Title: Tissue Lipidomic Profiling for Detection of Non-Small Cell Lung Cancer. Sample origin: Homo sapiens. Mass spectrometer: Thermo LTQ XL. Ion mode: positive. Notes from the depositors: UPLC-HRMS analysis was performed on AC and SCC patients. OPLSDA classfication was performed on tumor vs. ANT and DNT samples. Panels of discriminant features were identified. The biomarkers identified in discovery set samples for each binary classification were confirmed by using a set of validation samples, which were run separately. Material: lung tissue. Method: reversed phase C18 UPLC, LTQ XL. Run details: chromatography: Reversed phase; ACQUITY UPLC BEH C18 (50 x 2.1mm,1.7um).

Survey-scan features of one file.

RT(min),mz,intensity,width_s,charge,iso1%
16.62,948.8150,5.3e5,11,1,62
16.67,1277.3735,3.0e5,7,1,110
16.67,1276.3731,2.4e5,5,-,-
16.69,922.7993,1.1e6,14,1,64
16.69,714.6291,2.7e5,7,1,50
16.69,102.1284,2.7e5,19,-,-
16.69,974.8311,2.6e5,8,1,61
16.71,121.1233,3.8e5,9,-,-
16.71,177.0358,9.7e4,12,-,-
16.73,1000.8450,6.7e4,5,1,55
16.76,846.7696,6.6e5,9,1,59
16.76,664.6125,1.7e5,7,1,40
16.78,820.7529,2.8e5,8,1,53
16.80,872.7861,2.9e6,9,1,61
16.80,898.8003,2.3e6,9,1,63
16.80,901.8060,7.3e4,8,1,8
16.87,690.6294,9.9e5,7,1,52
16.87,716.6444,1.4e5,14,-,-
16.87,1351.3937,1.3e5,7,1,120
16.87,1350.3924,8.5e4,7,-,-
16.87,369.3563,8.0e4,7,1,13
16.89,1363.2245,2.2e5,7,1,103
16.91,103.1124,8.7e4,41,-,-
16.94,950.8307,4.2e5,11,1,65
16.94,1470.0440,1.1e5,11,1,31
16.94,860.7819,6.9e4,7,1,28
16.96,976.8461,1.3e5,8,1,46
16.98,924.8155,9.1e5,15,1,64
16.98,121.1233,4.5e5,28,-,-
17.00,102.1283,2.8e5,5,-,-
17.03,1315.2236,3.0e5,4,1,94
17.03,100.0919,7.3e4,5,-,-
17.07,666.6296,2.6e6,7,1,50
17.07,369.3568,3.5e5,7,1,28
17.07,822.7688,1.9e5,9,1,43
17.09,874.8011,2.2e6,9,1,61
17.12,900.8158,1.3e6,12,1,63
17.12,692.6449,1.2e6,7,1,51
17.12,848.7854,1.1e6,9,1,59
17.12,100.0921,7.6e4,8,-,-
